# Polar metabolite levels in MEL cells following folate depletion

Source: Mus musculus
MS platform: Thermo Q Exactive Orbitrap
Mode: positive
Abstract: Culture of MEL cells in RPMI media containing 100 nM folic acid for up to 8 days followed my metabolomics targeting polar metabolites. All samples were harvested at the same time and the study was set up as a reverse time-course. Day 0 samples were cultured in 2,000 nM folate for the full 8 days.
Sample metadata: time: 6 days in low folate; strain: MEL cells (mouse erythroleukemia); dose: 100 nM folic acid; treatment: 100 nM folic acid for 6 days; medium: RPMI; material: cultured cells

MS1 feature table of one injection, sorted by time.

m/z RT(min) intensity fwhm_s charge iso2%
143.154 5.94 6.1e5 248 - -
188.176 5.94 5.7e5 81 - -
154.044 5.94 4.7e5 223 - -
184.058 5.94 4.3e5 16 - -
194.085 5.94 4.3e5 58 - -
126.054 5.94 3.7e5 16 - -
199.180 5.94 3.1e5 113 - -
200.164 5.94 2.7e5 275 - -
140.126 5.94 2.5e5 328 - -
148.060 5.94 2.2e5 109 - -
238.104 5.94 2.1e5 10 - -
143.056 5.94 2.0e5 14 - -
170.096 5.94 1.7e5 392 - -
252.102 5.94 1.6e5 3 - -
274.089 5.94 1.3e5 23 - -
198.112 5.94 1.1e5 188 - -
156.077 5.94 1.1e5 7 - -
155.107 5.94 1.0e5 72 - -
356.279 5.94 1.0e5 3 - -
138.055 5.94 9.8e4 26 - -
171.186 5.94 9.7e4 65 - -
157.170 5.94 8.7e4 29 - -
234.982 5.94 8.7e4 9 - -
360.977 5.94 8.7e4 22 - -
166.097 5.94 8.4e4 29 - -
91.743 5.94 8.4e4 35 - -
226.191 5.94 7.7e4 20 - -
113.048 5.94 7.5e4 14 - -
236.164 5.94 7.5e4 10 - -
283.190 5.94 7.1e4 9 - -
187.108 5.94 7.0e4 6 - -
227.103 5.94 6.9e4 9 - -
203.184 5.94 6.9e4 7 - -
202.035 5.94 6.7e4 10 - -
773.623 5.94 6.4e4 12 - -
200.151 5.94 6.2e4 6 - -
301.284 5.94 6.1e4 4 - -
257.222 5.94 6.0e4 6 - -
267.195 5.94 5.9e4 7 - -
228.142 5.94 5.9e4 7 - -
371.237 5.94 5.9e4 14 - -
256.154 5.94 5.7e4 6 - -
186.112 5.94 5.6e4 7 - -
224.091 5.94 5.5e4 7 - -
198.185 5.94 5.4e4 6 - -
360.238 5.94 5.4e4 9 - -
283.165 5.94 5.4e4 4 - -
246.170 5.94 5.2e4 7 - -
789.617 5.94 5.0e4 12 - -
288.180 5.94 5.0e4 4 - -
297.242 5.94 5.0e4 10 - -
384.311 5.94 5.0e4 6 - -
259.982 5.94 4.9e4 9 - -
273.119 5.95 1.9e5 16 - -
84.044 5.97 3.7e5 27 - -
128.058 5.97 1.9e5 14 - -
415.042 5.97 1.7e5 103 - -
115.061 5.97 1.3e5 20 - -
200.032 5.97 1.2e5 13 - -
138.122 5.97 1.1e5 17 - -
141.123 5.97 7.7e4 17 - -
136.022 5.97 6.8e4 7 - -
300.120 5.97 6.6e4 22 - -
470.439 5.97 6.1e4 17 - -
134.032 5.97 5.7e4 14 - -
163.073 5.99 1.6e5 26 - -
383.202 5.99 7.8e4 7 - -
772.619 5.99 7.6e4 20 - -
314.196 5.99 5.6e4 4 - -
272.185 5.99 5.2e4 4 - -
279.093 5.99 5.2e4 7 - -
370.233 6.02 2.3e5 17 - -
469.436 6.02 1.8e5 20 - -
133.099 6.02 1.3e5 16 - -
70.065 6.02 7.5e4 23 - -
774.599 6.02 7.0e4 6 - -
252.119 6.02 6.7e4 4 - -
648.461 6.02 6.2e4 19 - -
268.104 6.02 6.0e4 3 - -
126.128 6.02 5.7e4 6 - -
302.196 6.02 5.7e4 4 - -
307.044 6.02 5.0e4 4 - -
200.128 6.04 7.6e4 23 - -
207.124 6.04 7.1e4 16 - -
173.128 6.04 6.1e4 6 - -
425.300 6.04 5.5e4 9 - -
134.118 6.04 5.4e4 6 - -
168.150 6.04 5.2e4 6 - -
256.227 6.04 5.1e4 10 - -
269.088 6.06 1.8e5 14 - -
212.164 6.06 1.2e5 226 - -
314.147 6.06 1.0e5 4 - -
707.540 6.06 8.7e4 14 - -
117.074 6.06 6.9e4 6 - -
162.998 6.06 5.8e4 6 - -
294.122 6.06 5.7e4 20 - -
418.047 6.06 5.5e4 4 - -
360.362 6.06 5.4e4 17 - -
126.066 6.06 5.2e4 24 - -
137.046 6.09 2.7e5 24 - -
